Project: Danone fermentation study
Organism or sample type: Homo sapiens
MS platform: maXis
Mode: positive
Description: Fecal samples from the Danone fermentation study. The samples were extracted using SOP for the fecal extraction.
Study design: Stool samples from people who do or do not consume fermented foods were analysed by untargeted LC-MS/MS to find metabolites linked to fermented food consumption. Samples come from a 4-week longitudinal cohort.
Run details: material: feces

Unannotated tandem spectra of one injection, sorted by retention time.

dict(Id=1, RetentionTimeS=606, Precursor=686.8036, mz=[686.7996, 684.4736, 117.0917, 216.9226, 87.0445, 684.8027, 215.1406, 186.1277, 684.9570, 683.4425, 683.5410, 81.0329, 342.7234, 205.1081, 233.1764, 256.1777, 325.2248, 558.5266, 631.3738, 685.2663, 101.0615, 626.2224], I=[100.00, 19.06, 18.34, 15.64, 14.75, 13.31, 11.87, 9.53, 9.35, 9.17, 8.99, 8.10, 7.73, 7.37, 7.37, 7.19, 7.19, 7.19, 7.19, 7.19, 7.01, 6.83])

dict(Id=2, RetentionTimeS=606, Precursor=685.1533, mz=[683.4427, 366.1379, 302.7081, 273.7051, 87.0423, 255.1597, 430.2745, 667.7847, 166.1320, 338.1107, 90.9754, 159.1958, 685.1439, 524.3397, 103.8690, 190.9023, 313.1949, 670.8165, 247.8377, 287.2022], I=[100.00, 97.01, 77.60, 74.62, 70.14, 64.16, 64.16, 64.16, 61.18, 58.19, 55.21, 55.21, 52.22, 49.23, 47.74, 47.74, 44.79, 44.79, 43.30, 43.30])

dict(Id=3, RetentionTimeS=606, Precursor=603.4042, mz=[603.4102, 601.5247, 365.1304, 600.3944, 358.2419, 593.3194, 420.0211, 296.3006, 313.2015, 371.1759, 600.4415, 367.0220, 293.1254, 516.3734, 337.1118, 437.2038, 214.9879, 141.1649, 557.9326, 232.0910, 268.9597, 394.6675], I=[100.00, 12.32, 11.49, 9.03, 6.90, 6.90, 6.08, 5.42, 5.09, 5.09, 5.09, 4.93, 4.76, 4.60, 4.43, 4.43, 4.27, 3.94, 3.94, 3.78, 3.78, 3.78])

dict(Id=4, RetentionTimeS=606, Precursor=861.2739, mz=[859.6055, 858.9348, 859.2551, 858.5915, 87.0433, 857.5629, 117.0895, 81.0320, 423.7654, 438.7863, 157.1243, 802.8912, 845.5711, 802.2231, 525.3397, 857.6114, 416.2727, 186.1256, 818.5621, 175.1283, 293.2077, 785.0233], I=[100.00, 45.02, 38.48, 37.12, 31.62, 27.49, 27.15, 26.46, 24.40, 22.69, 20.97, 18.22, 18.22, 15.47, 14.78, 14.43, 13.40, 13.06, 12.72, 12.37, 11.69, 11.69])

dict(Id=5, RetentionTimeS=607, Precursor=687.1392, mz=[687.1373, 685.4331, 117.0889, 293.2073, 683.4479, 115.0748, 684.4565, 685.1479, 296.2027, 273.1873, 175.1328, 81.0303, 276.8369, 284.8244, 684.7908, 587.4084, 679.4555, 572.4072, 575.5370, 267.1745, 316.3300, 331.2010], I=[100.00, 94.81, 32.57, 14.84, 14.46, 12.72, 10.22, 9.25, 8.67, 8.48, 8.28, 7.90, 7.90, 7.32, 7.32, 7.13, 7.13, 6.94, 6.94, 6.75, 6.75, 6.75])

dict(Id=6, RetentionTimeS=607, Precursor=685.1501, mz=[117.0908, 175.1313, 681.1579, 186.1225, 101.0994, 683.4220, 81.0331, 681.4637, 683.6349, 546.3624, 166.1203, 183.0637, 681.4326, 681.7336, 329.1672, 666.4423, 430.2569, 488.3276, 652.8234, 244.1521, 613.9177, 682.7971], I=[100.00, 98.83, 89.61, 72.38, 59.77, 56.29, 52.85, 52.85, 49.41, 47.11, 43.67, 43.67, 43.67, 43.67, 41.37, 40.23, 39.06, 39.06, 39.06, 36.78, 36.78, 35.62])

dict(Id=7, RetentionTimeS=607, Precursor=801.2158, mz=[801.2263, 87.0440, 799.5765, 798.5328, 707.4578, 799.5366, 424.9088, 787.5515, 798.2177, 707.4335, 81.0296, 88.0516, 371.2418, 158.9618, 767.5432, 101.0963, 582.3949], I=[100.00, 86.36, 50.00, 37.00, 34.40, 33.76, 30.52, 29.86, 29.86, 29.22, 25.96, 25.96, 25.96, 25.32, 25.32, 24.66, 24.02])

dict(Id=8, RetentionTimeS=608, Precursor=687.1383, mz=[687.1352, 685.4358, 117.0904, 684.4657, 175.1355, 685.1372, 667.7952, 233.1733, 286.8537, 99.0825, 186.1236, 683.4350, 273.1840, 643.4337, 229.1424, 284.8722, 685.3290, 115.0736, 363.9146, 602.9880, 671.4461, 667.4377], I=[100.00, 76.56, 15.64, 13.36, 9.43, 8.51, 7.14, 7.04, 6.13, 5.40, 5.03, 4.94, 4.85, 4.85, 4.67, 4.39, 4.39, 4.02, 3.93, 3.93, 3.84, 3.57])

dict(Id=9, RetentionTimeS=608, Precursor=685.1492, mz=[683.4377, 117.0891, 233.1702, 267.1737, 681.9669, 215.1496, 244.1674, 681.4609, 685.1556, 661.4412, 371.2488, 175.1175, 194.1394, 374.7505, 389.2502, 117.9562, 287.1910, 338.1026, 607.3964, 383.9043, 666.7645], I=[100.00, 93.12, 76.45, 61.72, 59.79, 57.80, 57.80, 50.97, 49.01, 45.08, 41.16, 39.20, 38.23, 38.23, 37.23, 36.26, 36.26, 35.27, 35.27, 34.30, 33.31])

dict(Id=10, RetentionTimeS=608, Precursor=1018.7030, mz=[1018.6949, 1016.7354, 1015.7068, 1015.1982, 995.1757, 1016.1887, 226.9563, 215.1469, 989.6366, 376.9402, 1008.0964, 1015.3528, 118.0841, 989.1636, 1016.0422, 192.9655, 346.0225, 319.2179, 932.1140, 935.0477, 90.9631, 1014.8835], I=[100.00, 27.32, 24.43, 19.81, 16.54, 13.84, 9.42, 9.23, 9.23, 8.65, 8.27, 7.69, 7.12, 6.73, 6.73, 6.15, 6.15, 5.96, 5.96, 5.96, 5.77, 5.77])

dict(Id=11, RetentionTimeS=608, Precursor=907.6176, mz=[907.6255, 903.6185, 903.1218, 905.6434, 905.1315, 87.0439, 863.5632, 904.5869, 885.1169, 884.5858, 880.0866, 337.1065, 323.2216, 832.7968, 301.2164, 806.0359, 590.3646, 204.1304, 415.3184, 904.1345, 905.7263, 226.9595], I=[100.00, 33.64, 29.93, 28.30, 25.76, 17.87, 16.47, 13.22, 11.60, 10.91, 10.44, 9.98, 9.28, 8.82, 8.59, 8.36, 7.89, 7.65, 7.65, 6.96, 6.96, 6.73])

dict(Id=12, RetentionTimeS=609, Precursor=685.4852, mz=[389.2578, 87.0446, 244.1674, 175.1342, 81.0319, 679.4722, 117.0911, 286.2328, 302.7036, 337.1030, 233.1756, 247.8283, 642.3928, 186.1216, 101.0728, 229.1456, 409.2772, 399.1921, 646.7601, 608.5598, 306.2125, 660.0883], I=[100.00, 72.92, 65.65, 64.59, 62.52, 60.44, 57.31, 57.31, 57.31, 53.13, 52.08, 51.05, 51.05, 50.00, 44.80, 44.80, 44.80, 43.74, 43.74, 42.72, 40.65, 40.65])

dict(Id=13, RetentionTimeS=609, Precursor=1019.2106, mz=[1019.2104, 1017.6856, 1015.7012, 87.0430, 1017.2419, 1016.7389, 1016.2086, 1015.7744, 1017.5054, 989.6630, 972.6849, 852.8543, 1014.5209, 1015.1880, 1016.6808, 1017.5861, 189.0411, 457.2728, 429.2807, 994.1663, 999.5781, 451.3383], I=[100.00, 64.79, 16.56, 13.90, 11.69, 11.24, 10.06, 9.02, 8.14, 7.84, 7.10, 6.51, 6.51, 6.06, 5.92, 5.62, 5.33, 5.33, 4.73, 4.59, 4.59, 4.44])

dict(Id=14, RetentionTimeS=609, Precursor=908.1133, mz=[908.1221, 905.1425, 905.6445, 906.1458, 904.6209, 903.6092, 884.6158, 905.7838, 233.1823, 81.0289, 165.1087, 904.7401, 905.7285, 87.0443, 338.1151, 892.8594, 532.7316, 698.4081, 830.6197, 814.5446, 823.5688, 863.5713], I=[100.00, 44.09, 32.85, 20.28, 17.01, 9.29, 7.98, 6.67, 6.02, 5.63, 5.49, 5.37, 5.37, 5.10, 5.10, 4.97, 4.71, 4.71, 4.71, 4.58, 4.58, 4.58])

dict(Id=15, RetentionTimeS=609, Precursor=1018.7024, mz=[1018.7070, 1015.7120, 1016.2278, 1015.2105, 994.6897, 87.0425, 1016.7166, 855.0353, 996.0480, 1017.1695, 319.2109, 995.1800, 931.0941, 713.5786, 965.6525, 505.6816, 1016.1584, 616.9811, 916.1357, 261.1642, 365.1312, 995.6960], I=[100.00, 17.19, 14.61, 13.39, 11.64, 9.74, 7.04, 6.77, 5.68, 5.68, 5.41, 5.41, 5.28, 5.01, 4.74, 4.60, 4.60, 4.46, 4.46, 4.20, 4.20, 4.06])

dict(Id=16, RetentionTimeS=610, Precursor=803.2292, mz=[801.5489, 800.9039, 801.2383, 87.0436, 800.5486, 799.9070, 117.0934, 801.0371, 800.0304, 799.5467, 800.4916, 359.2145, 800.2350, 200.1223, 784.2190, 215.1627, 487.3232, 533.3391, 742.5115, 99.0736, 355.1595, 233.1688], I=[100.00, 99.21, 79.62, 70.83, 60.40, 36.82, 32.80, 30.81, 28.80, 26.40, 24.40, 23.60, 22.80, 21.60, 20.41, 19.60, 18.81, 18.00, 18.00, 17.60, 17.20, 16.81])

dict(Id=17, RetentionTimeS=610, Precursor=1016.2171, mz=[1016.2208, 995.1835, 87.0428, 1013.1982, 994.6849, 81.0395, 157.1253, 417.2780, 395.0939, 415.2324, 802.2298, 101.0712, 1014.6832, 659.1742, 244.1602, 457.2943, 903.2888, 251.1975, 687.3369, 850.8676, 615.0831, 1005.0600], I=[100.00, 59.46, 44.05, 35.65, 34.96, 31.47, 28.68, 26.58, 25.87, 25.87, 25.87, 25.17, 25.17, 23.77, 23.08, 22.37, 22.37, 21.68, 21.68, 21.68, 20.98, 20.98])

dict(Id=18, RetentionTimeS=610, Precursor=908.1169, mz=[908.1147, 905.6439, 905.1353, 906.1383, 904.6302, 157.1216, 827.0775, 873.0883, 903.6406, 776.5408, 337.0970, 887.0777, 872.5359, 291.2199, 743.0524, 486.6726, 885.6109, 878.3831, 901.7486, 905.0389, 99.0804, 833.5170], I=[100.00, 40.97, 29.27, 18.04, 6.14, 5.85, 5.66, 5.47, 4.32, 4.22, 3.74, 3.74, 3.55, 3.45, 3.45, 3.36, 3.36, 3.26, 3.26, 3.26, 3.17, 3.17])

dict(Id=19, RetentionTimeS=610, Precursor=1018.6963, mz=[1018.6918, 1015.6903, 994.6758, 1016.1988, 1016.2195, 1015.1982, 1016.7281, 87.0453, 995.1831, 931.6374, 261.1677, 1015.5114, 349.2558, 995.7130, 513.3746, 861.2450, 995.6429, 203.1296, 337.1049, 80.9528, 200.1101, 523.1702], I=[100.00, 15.72, 15.21, 14.71, 14.40, 11.87, 11.77, 10.75, 6.79, 5.58, 5.07, 4.77, 4.67, 4.56, 4.36, 3.96, 3.75, 3.65, 3.45, 3.35, 3.35, 3.35])

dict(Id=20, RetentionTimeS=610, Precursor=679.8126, mz=[365.1346, 337.1041, 677.4089, 366.1428, 338.1052, 676.7852, 81.0326, 117.0906, 677.1133, 676.4526], I=[100.00, 56.98, 36.40, 23.30, 13.94, 5.28, 4.90, 4.71, 4.58, 4.52])

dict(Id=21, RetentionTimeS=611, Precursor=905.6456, mz=[902.1050, 902.6204, 903.1158, 901.5995, 903.6164, 337.1019, 902.2288, 884.6313, 264.1803, 902.0272, 901.7560, 901.1472, 850.0665, 849.5881, 746.5370, 235.1668, 878.5921, 885.1331, 885.5193, 149.0229, 879.1080, 233.1732], I=[100.00, 64.50, 58.30, 46.48, 36.89, 21.97, 17.47, 17.19, 16.61, 14.65, 14.09, 13.53, 12.67, 11.83, 11.55, 11.27, 10.99, 10.71, 10.71, 10.14, 10.14, 9.30])

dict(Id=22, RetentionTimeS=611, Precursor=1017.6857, mz=[1017.6818, 1015.2062, 1015.7122, 995.1799, 87.0429, 996.1783, 1013.7328, 1015.6320, 337.1088, 995.6812, 649.4135, 203.1262, 994.6688, 101.0950, 968.5582, 175.1337, 341.1975, 1015.9534, 261.1724, 925.6194, 974.9162, 1014.9159], I=[100.00, 37.57, 34.84, 7.57, 7.51, 6.37, 5.56, 5.05, 3.79, 3.79, 3.35, 3.28, 3.28, 3.22, 3.09, 2.59, 2.59, 2.59, 2.52, 2.52, 2.52, 2.34])

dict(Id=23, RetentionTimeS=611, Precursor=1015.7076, mz=[1015.7115, 87.0453, 994.6942, 995.1650, 995.1843, 81.0312, 1013.2273, 777.5322, 679.4631, 251.7486, 940.2927, 1001.6241, 616.3959, 132.9878, 157.1247, 735.4944, 930.6185, 177.1122, 553.0847, 844.0514, 852.5287, 995.7113], I=[100.00, 97.22, 39.45, 35.06, 33.86, 29.49, 19.52, 18.73, 17.93, 16.33, 16.33, 16.33, 15.93, 14.75, 13.94, 13.94, 13.94, 13.15, 13.15, 13.15, 13.15, 13.15])

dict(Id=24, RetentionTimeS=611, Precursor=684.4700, mz=[117.0901, 87.0432, 175.1319, 215.1435, 81.0296, 365.1355, 679.4717, 487.3242, 233.1733, 387.2304, 267.8501, 366.1346, 682.8195, 213.1117, 244.1655, 325.2074, 247.8292, 331.2314, 374.2443], I=[100.00, 96.67, 82.75, 66.86, 58.92, 54.97, 52.97, 51.64, 46.34, 46.34, 41.05, 40.39, 39.05, 38.40, 35.10, 35.10, 34.44, 33.11, 33.11])

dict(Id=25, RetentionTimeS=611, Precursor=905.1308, mz=[902.1017, 901.6003, 902.6091, 905.1332, 903.1103, 157.1253, 903.6294, 903.5857, 902.5654, 884.6289, 215.1608, 879.6027, 885.6274, 99.0792, 343.2025, 587.5590, 875.5670, 885.1185, 805.5162, 885.5850, 873.6053, 901.6748], I=[100.00, 95.12, 81.15, 54.88, 41.89, 39.28, 30.20, 26.61, 23.71, 21.11, 18.84, 17.53, 16.88, 16.55, 16.24, 15.59, 15.59, 14.61, 14.28, 13.96, 12.99, 12.99])

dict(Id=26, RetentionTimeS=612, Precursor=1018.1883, mz=[1018.1866, 1015.7081, 1015.2056, 1016.2180, 87.0443, 995.1771, 994.6738, 203.1313, 226.9548, 765.5074, 995.6934, 1014.2376, 186.1221, 802.8887, 175.1317, 938.6322, 181.0687, 989.6670, 337.0968, 881.5826, 1009.6116, 997.7315], I=[100.00, 38.60, 25.37, 22.99, 11.99, 4.14, 3.43, 3.38, 3.19, 2.14, 2.14, 2.09, 2.05, 2.00, 1.86, 1.86, 1.81, 1.81, 1.76, 1.76, 1.76, 1.71])

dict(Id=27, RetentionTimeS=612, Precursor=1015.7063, mz=[1015.7184, 87.0416, 995.6777, 995.1829, 994.6818, 1013.7104, 1013.2264, 175.1325, 81.0297, 203.1318, 174.0739, 996.1941, 835.5730, 429.2719, 1011.1642, 974.1665, 1011.8923, 545.3625, 341.1888, 824.5464, 234.1769, 966.6854], I=[100.00, 49.41, 36.33, 34.89, 32.28, 22.09, 20.94, 19.76, 15.99, 15.11, 14.25, 14.25, 13.66, 13.09, 12.79, 12.50, 12.21, 11.63, 11.05, 10.75, 9.88, 9.88])

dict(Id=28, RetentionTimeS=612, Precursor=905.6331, mz=[901.6042, 902.6237, 905.6430, 903.1315, 902.1013, 903.6251, 884.6085, 902.0009, 903.6943, 856.0711, 855.5907, 850.0890, 226.9696, 873.8730, 885.6353, 885.0975, 711.4661, 233.1719, 120.0222, 887.1866, 707.4432, 159.1286], I=[100.00, 78.17, 76.71, 59.03, 55.27, 40.97, 37.60, 25.56, 18.42, 17.30, 16.16, 15.04, 14.66, 14.66, 14.66, 14.28, 13.90, 13.54, 13.16, 13.16, 12.78, 12.41])

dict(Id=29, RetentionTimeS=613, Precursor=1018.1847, mz=[1018.1894, 1015.7096, 1015.2083, 1016.2123, 87.0441, 995.2014, 995.6678, 965.6816, 994.6758, 1016.5110, 1014.2337, 1015.1044, 1016.0098, 763.5008, 1013.7515, 175.1315, 255.1525, 1015.5488, 972.1785, 1015.0174, 996.6708, 907.6528], I=[100.00, 30.42, 27.37, 23.21, 9.08, 4.64, 3.18, 2.98, 2.98, 2.51, 2.47, 2.47, 2.07, 1.90, 1.90, 1.86, 1.83, 1.83, 1.80, 1.69, 1.52, 1.49])

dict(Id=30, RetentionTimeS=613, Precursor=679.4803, mz=[365.1375, 337.1048, 677.4092, 366.1387, 338.1089, 87.0443, 175.1354, 676.7899, 339.1106, 631.4046, 81.0310, 367.1491, 632.4041, 186.1244, 287.1763, 215.1462, 117.0944, 677.1196, 447.2940], I=[100.00, 64.01, 32.57, 23.36, 19.04, 7.53, 6.35, 6.21, 5.79, 5.44, 5.16, 5.16, 4.95, 4.81, 4.60, 4.53, 4.46, 4.39, 4.32])

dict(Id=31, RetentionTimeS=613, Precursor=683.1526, mz=[117.0904, 365.1382, 87.0443, 366.1413, 337.1068, 81.0306, 338.1123, 680.9700, 244.1667, 215.1458, 680.7221, 679.4573, 345.2340, 296.1947, 175.1289, 200.1217, 258.1653, 233.1765, 681.4722, 313.2007, 287.1890, 291.2223], I=[100.00, 90.82, 79.00, 77.93, 75.59, 56.69, 35.42, 30.98, 29.93, 29.13, 28.34, 27.29, 25.98, 23.10, 21.52, 21.52, 20.21, 18.90, 16.80, 15.75, 15.22, 15.22])

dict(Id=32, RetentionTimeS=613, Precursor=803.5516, mz=[803.5491, 800.8812, 801.2263, 800.5526, 801.5620, 87.0429, 175.1342, 801.8967, 200.1189, 801.0602, 81.0319, 258.1603, 801.6762, 337.1077, 371.2529, 684.4515, 99.0830, 354.2155, 302.2050, 800.7976, 366.1308, 389.2528], I=[100.00, 37.09, 32.09, 31.55, 27.45, 25.67, 19.25, 17.82, 13.01, 13.01, 9.80, 9.44, 8.38, 7.67, 7.49, 7.49, 7.31, 7.13, 6.95, 6.77, 6.42, 6.42])

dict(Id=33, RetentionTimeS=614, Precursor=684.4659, mz=[87.0432, 684.4756, 81.0313, 186.1242, 117.0919, 215.1460, 233.1736, 229.1463, 366.1453, 247.8290, 203.1280, 200.1220, 101.0946, 244.1689, 267.1743, 255.1599, 258.1620, 682.8052], I=[100.00, 95.89, 76.71, 75.00, 74.66, 69.18, 67.47, 59.25, 54.11, 52.05, 49.32, 47.60, 36.30, 34.93, 31.51, 31.16, 29.45, 29.45])

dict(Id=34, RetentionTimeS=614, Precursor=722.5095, mz=[685.4329, 663.4456, 686.4442, 722.5052, 475.2762, 87.0437, 439.2015, 179.0714, 720.8264, 251.2387, 720.4985, 226.2447, 337.1061, 229.1389, 380.2661, 720.0073, 698.6339, 607.4192, 720.9401, 295.8641], I=[100.00, 19.58, 14.93, 10.03, 7.34, 7.22, 6.73, 6.61, 6.37, 6.12, 5.87, 5.39, 5.14, 4.90, 4.90, 4.65, 4.53, 4.28, 4.28, 4.04])

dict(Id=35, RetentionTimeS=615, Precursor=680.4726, mz=[365.1346, 663.4517, 677.4064, 337.1031, 607.3909, 551.3295, 439.1990, 495.2631, 664.4568, 87.0440, 496.2647, 366.1389, 678.4070, 383.1383, 327.0758, 117.0933, 552.3361, 608.3840, 81.0304, 186.1253, 440.2148, 677.1100], I=[100.00, 54.54, 51.61, 43.80, 37.18, 34.20, 32.20, 26.54, 23.62, 19.48, 19.40, 18.79, 17.71, 16.87, 16.33, 13.34, 10.74, 10.66, 9.12, 8.28, 7.51, 6.82])

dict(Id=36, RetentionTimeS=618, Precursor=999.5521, mz=[337.1054, 338.1076, 685.4336, 686.4415, 687.4388], I=[100.00, 15.16, 15.06, 7.59, 4.75])

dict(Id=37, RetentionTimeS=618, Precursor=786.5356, mz=[124.0876, 783.5425, 786.5347, 783.8647, 123.0925, 784.2142, 783.1875, 125.0880, 762.5133, 783.0414, 87.0410, 784.2642, 81.0314, 782.8625, 117.0896, 371.9877, 80.9409], I=[100.00, 30.27, 17.18, 16.87, 14.12, 12.19, 10.88, 8.54, 6.60, 6.30, 6.00, 5.79, 4.78, 4.78, 4.47, 4.37, 4.06])

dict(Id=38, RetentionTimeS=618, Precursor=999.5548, mz=[337.1059, 338.1096, 685.4350, 686.4441], I=[100.00, 20.67, 17.94, 5.73])

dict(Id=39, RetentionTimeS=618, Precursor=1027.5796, mz=[365.1380, 366.1411, 1025.6677, 685.4542, 367.1476, 686.4424, 365.0718], I=[100.00, 31.47, 11.27, 8.44, 7.06, 6.23, 5.33])

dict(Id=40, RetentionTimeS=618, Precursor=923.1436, mz=[923.1451, 685.4438, 921.6276, 919.3062, 789.9939, 918.9521, 919.6300, 686.4471, 261.1177, 920.6754, 453.9456, 843.5554, 919.9755, 844.0317, 164.0934, 587.5453, 918.8586, 920.3062, 175.1479, 261.0645, 757.5287, 889.5563], I=[100.00, 73.29, 45.32, 26.32, 25.00, 19.66, 18.99, 17.99, 17.67, 16.67, 15.67, 15.33, 15.33, 14.66, 13.33, 13.00, 13.00, 13.00, 12.66, 12.33, 11.67, 11.67])

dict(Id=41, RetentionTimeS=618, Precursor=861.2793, mz=[861.2696, 859.6120, 803.2245, 802.5437, 858.5851, 383.2624, 858.8367, 525.8562, 858.0778, 157.1283, 859.2725, 233.1743, 857.9844, 844.9438, 581.4191, 857.5722, 857.6118, 858.6656, 685.4608, 802.9000, 859.0420, 389.2502], I=[100.00, 20.84, 16.35, 16.03, 12.82, 10.58, 10.42, 9.61, 9.30, 9.14, 8.81, 8.65, 8.65, 7.53, 7.37, 7.21, 7.21, 7.21, 7.05, 7.05, 7.05, 6.89])

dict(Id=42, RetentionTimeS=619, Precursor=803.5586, mz=[803.5518, 801.5643, 800.8855, 801.9141, 801.2176, 87.0443, 800.5515, 800.5127, 81.0319, 117.0950, 764.5240, 738.5128, 325.2218, 175.1346, 101.0980, 800.0483, 380.2433, 200.1248, 801.4771, 576.8669, 679.4517, 799.5342], I=[100.00, 95.28, 53.11, 50.16, 45.41, 42.72, 32.05, 27.61, 25.82, 23.74, 19.30, 19.00, 18.39, 18.10, 16.92, 16.92, 15.43, 15.14, 14.84, 14.25, 13.66, 13.66])

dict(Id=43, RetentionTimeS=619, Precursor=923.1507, mz=[923.1391, 919.3017, 920.1660, 920.6555, 247.9330, 686.4459, 685.4330, 899.6273, 918.9589, 789.9844, 565.9774, 921.6219, 790.9860, 921.4781, 918.6183, 900.6489, 132.9833, 158.9655, 609.4034, 677.9732, 875.6036, 866.9500], I=[100.00, 24.50, 22.24, 18.49, 17.50, 16.75, 15.99, 15.49, 14.25, 13.25, 12.99, 12.50, 12.25, 12.25, 12.00, 11.75, 11.25, 10.99, 10.99, 10.75, 10.75, 9.75])

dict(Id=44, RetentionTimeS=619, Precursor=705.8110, mz=[365.1342, 705.8038, 366.1398, 337.1041, 190.9009, 687.1378, 670.9548, 662.0482, 357.8987, 669.9362, 686.4507, 216.9312, 686.8195, 700.5629, 602.9808, 686.5740, 90.9781, 691.2780, 117.0919, 657.4432, 368.8984, 552.2142], I=[100.00, 32.91, 14.54, 11.93, 7.54, 7.27, 7.14, 6.99, 6.45, 6.45, 6.45, 6.17, 5.76, 5.35, 5.21, 5.21, 5.08, 4.80, 4.53, 4.53, 4.39, 4.39])

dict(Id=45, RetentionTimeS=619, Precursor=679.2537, mz=[365.1370, 677.4088, 337.1043, 663.4518, 551.3281, 664.4603, 366.1395, 495.2661, 607.3981, 439.1995, 631.4017, 496.2663, 383.1434, 496.3372, 552.3320, 676.4510, 440.2146, 675.9533, 87.0443, 608.3861, 665.4579, 291.2172], I=[100.00, 47.00, 43.65, 39.06, 29.17, 25.27, 22.27, 22.00, 13.18, 12.23, 9.01, 7.65, 6.01, 6.01, 6.01, 6.01, 5.60, 5.33, 5.19, 4.78, 4.44, 4.30])

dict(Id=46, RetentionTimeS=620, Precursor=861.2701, mz=[861.2686, 859.6091, 858.5780, 859.2751, 803.2158, 858.9388, 803.5549, 99.0825, 857.7135, 101.0738, 525.3549, 365.1395, 215.1507, 858.3741, 389.2721, 858.8544, 817.5768, 526.3615, 689.4359, 467.8182, 857.6266, 337.1153], I=[100.00, 25.88, 11.98, 9.37, 8.37, 7.22, 6.14, 5.38, 5.15, 4.84, 4.76, 4.53, 4.30, 4.15, 4.07, 3.99, 3.76, 3.69, 3.46, 3.38, 3.30, 3.15])

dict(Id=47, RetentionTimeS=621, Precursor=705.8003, mz=[365.1356, 705.8071, 87.0423, 366.1437, 703.8165, 337.1045, 345.2274, 703.5242, 438.2918, 90.9761, 261.1756, 371.2401, 687.8112, 81.0348, 687.1217, 704.1489, 203.1315, 285.8567, 431.2708, 656.5078, 687.3481, 115.0764], I=[100.00, 46.66, 18.27, 15.82, 10.28, 9.63, 8.65, 8.65, 8.32, 7.67, 7.67, 7.34, 7.34, 7.18, 6.69, 6.36, 6.20, 6.04, 6.04, 6.04, 6.04, 5.55])

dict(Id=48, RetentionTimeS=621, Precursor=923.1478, mz=[923.1508, 921.6259, 920.1664, 919.3027, 919.6589, 919.9840, 789.9835, 686.4357, 87.0431, 417.2475, 619.4122, 159.1361, 264.1843, 919.7830, 921.0258, 919.0197, 215.1652, 309.6651, 918.9777, 920.6822, 879.9227, 852.5725], I=[100.00, 28.10, 26.14, 23.60, 22.20, 21.07, 20.51, 17.42, 13.77, 12.93, 12.08, 11.80, 11.80, 11.80, 11.52, 10.96, 10.68, 10.68, 10.68, 10.40, 9.56, 9.27])

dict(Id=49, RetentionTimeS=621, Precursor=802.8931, mz=[802.8823, 800.8860, 801.2225, 800.5600, 81.0309, 101.0731, 87.0457, 296.1921, 230.9870, 795.5381, 313.2039, 737.5142, 759.5416, 563.3677, 233.1682, 738.5024, 795.8818, 219.0252, 465.3388, 773.0607, 305.8742, 744.8402], I=[100.00, 27.84, 15.64, 13.92, 13.34, 12.92, 12.20, 9.47, 8.61, 7.60, 6.89, 6.31, 6.17, 6.03, 5.74, 5.74, 5.74, 5.60, 5.60, 5.45, 5.16, 5.16])

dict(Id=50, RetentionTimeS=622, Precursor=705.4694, mz=[365.1378, 87.0436, 366.1396, 686.7874, 200.1242, 703.4984, 675.9533, 233.1767, 267.1800, 277.1507, 158.9604, 367.1396, 634.4525, 115.0776, 630.7580, 226.9479, 291.2114, 480.3375, 688.1873, 661.4580, 566.9788, 667.1688], I=[100.00, 28.91, 28.32, 11.98, 11.03, 10.08, 9.89, 9.31, 9.31, 9.31, 8.75, 8.56, 8.37, 7.98, 7.98, 7.79, 7.60, 7.23, 7.23, 7.03, 6.84, 6.84])

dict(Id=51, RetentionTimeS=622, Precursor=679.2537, mz=[365.1379, 337.1036, 677.4040, 366.1404, 663.4510, 338.1112, 664.4516, 607.3955, 675.9534, 677.3467, 495.2576, 117.0882, 439.2013, 676.9509, 380.2412, 551.3120, 552.3346, 608.4067, 676.4265, 675.4635], I=[100.00, 59.91, 31.25, 18.84, 15.33, 9.49, 8.39, 7.67, 7.23, 7.23, 6.71, 6.42, 6.13, 5.47, 5.04, 4.60, 4.45, 4.45, 4.16, 4.09])

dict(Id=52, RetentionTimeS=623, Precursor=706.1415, mz=[706.1443, 365.1329, 704.1536, 703.8098, 704.4785, 366.1348, 87.0439, 200.1199, 337.1111, 215.1467, 81.0320, 702.4941, 703.5030, 117.0896, 229.1450, 699.4733, 101.0949, 703.5651, 341.1952, 530.3490, 687.7967, 233.1828], I=[100.00, 77.59, 20.34, 17.87, 17.77, 15.70, 13.23, 8.49, 7.60, 6.42, 6.32, 5.92, 5.33, 4.94, 4.94, 4.94, 4.64, 4.64, 4.54, 4.54, 4.54, 4.34])

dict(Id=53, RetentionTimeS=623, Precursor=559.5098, mz=[559.5167, 87.0448, 90.9774, 337.1052, 515.3252, 226.9497, 557.5063, 493.2210, 557.3617, 493.3511, 457.2961, 557.3093, 534.9219, 361.4440, 221.0420, 400.9712, 158.9595, 424.3884, 219.0561, 287.0123, 494.9751, 518.9814], I=[100.00, 7.95, 5.35, 4.84, 4.75, 4.58, 4.58, 3.97, 3.80, 3.71, 3.54, 3.37, 3.02, 2.94, 2.59, 2.59, 2.50, 2.50, 2.42, 2.42, 2.42, 2.24])

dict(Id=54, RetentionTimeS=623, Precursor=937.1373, mz=[937.1435, 934.1660, 934.6599, 935.1677, 913.6283, 203.1242, 933.6377, 157.1223, 235.1593, 450.9644, 616.7484, 793.1238, 603.0145, 105.0743, 337.1092, 897.0916, 914.1673, 919.2560, 609.9910, 831.6991, 215.1620, 268.9614], I=[100.00, 29.20, 25.24, 21.96, 20.79, 14.49, 10.98, 10.52, 10.28, 9.11, 8.88, 8.88, 8.41, 7.95, 7.95, 7.71, 7.48, 7.48, 7.24, 7.24, 7.01, 7.01])

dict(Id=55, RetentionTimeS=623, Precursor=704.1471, mz=[365.1334, 366.1376, 690.1205, 287.1905, 87.0475, 337.1068, 145.0859, 175.1363, 316.2108, 312.7182, 258.1608, 382.1858, 702.3580, 273.1911, 81.0328, 487.3287, 702.5031, 117.0942, 203.1288, 331.2323, 613.6322, 699.1597], I=[100.00, 22.96, 19.84, 18.58, 15.23, 14.20, 11.90, 10.86, 10.23, 10.02, 9.81, 9.81, 9.39, 9.19, 8.77, 8.77, 8.77, 8.56, 8.56, 8.35, 8.14, 8.14])

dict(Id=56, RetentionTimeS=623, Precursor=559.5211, mz=[559.5195, 337.1073, 515.3221, 226.9503, 557.3807, 261.1700, 157.1117, 556.3576, 305.0663, 365.1447, 493.3545, 222.9820, 403.0074, 557.5087, 203.1307, 539.4214, 556.4388, 557.4565, 401.3290, 458.2684, 490.0053, 556.9918], I=[100.00, 5.31, 3.60, 2.85, 2.72, 2.66, 2.53, 2.53, 2.15, 2.09, 2.09, 2.02, 1.96, 1.96, 1.90, 1.90, 1.90, 1.90, 1.83, 1.83, 1.83, 1.83])

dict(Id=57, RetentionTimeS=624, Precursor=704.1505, mz=[365.1357, 87.0435, 704.1447, 366.1358, 267.1794, 701.4871, 273.1911, 700.4772, 175.1410, 90.9782, 681.4634, 99.0801, 495.2566, 674.2810, 261.1747, 481.4048, 686.1199, 702.1525, 81.0289, 233.1981, 244.1661, 316.7018], I=[100.00, 48.22, 29.35, 26.49, 21.48, 15.52, 15.04, 11.93, 11.22, 10.74, 10.50, 10.26, 10.02, 10.02, 9.55, 9.55, 9.55, 9.55, 9.31, 9.31, 9.31, 9.31])

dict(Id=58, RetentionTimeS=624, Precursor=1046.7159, mz=[1046.7047, 1044.7449, 1044.2434, 1024.2078, 87.0422, 960.6545, 1023.6906, 319.2113, 1003.5671, 1024.6920, 88.0476, 387.1089, 994.6926, 255.1632, 81.0330, 362.1505, 919.5684, 1042.3062, 132.9873, 487.3299, 981.7484, 1045.1388], I=[100.00, 22.33, 17.52, 11.90, 9.49, 5.35, 5.35, 5.08, 4.95, 4.95, 4.81, 4.81, 4.54, 4.28, 4.14, 4.14, 4.01, 4.01, 3.88, 3.88, 3.88, 3.88])

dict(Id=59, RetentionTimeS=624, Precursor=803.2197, mz=[803.2238, 801.5728, 801.2300, 800.5558, 800.8892, 101.0696, 801.0434, 799.5334, 745.1675, 447.2892, 737.5038, 157.1031, 233.1782, 337.1070, 758.5221, 800.0353, 772.2257, 799.6932, 87.0403, 417.6571, 341.1853, 313.2020], I=[100.00, 14.49, 13.94, 12.36, 9.45, 7.32, 6.22, 6.06, 5.83, 5.67, 5.12, 4.57, 4.41, 4.41, 4.41, 4.41, 3.86, 3.86, 3.78, 3.78, 3.70, 3.62])

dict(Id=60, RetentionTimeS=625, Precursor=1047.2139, mz=[1047.2067, 1044.2268, 1044.7378, 1045.2385, 87.0446, 1024.2107, 203.1312, 1024.7227, 898.2124, 1043.7096, 215.1386, 200.1269, 810.9855, 1044.6479, 301.1939, 1023.6833, 233.1756, 429.2943, 1000.3998, 1013.4791, 1026.6940, 341.2075], I=[100.00, 32.54, 26.73, 19.96, 12.83, 12.71, 6.77, 6.65, 5.22, 4.75, 4.51, 4.04, 4.04, 4.04, 3.92, 3.80, 3.68, 3.68, 3.68, 3.56, 3.56, 3.45])
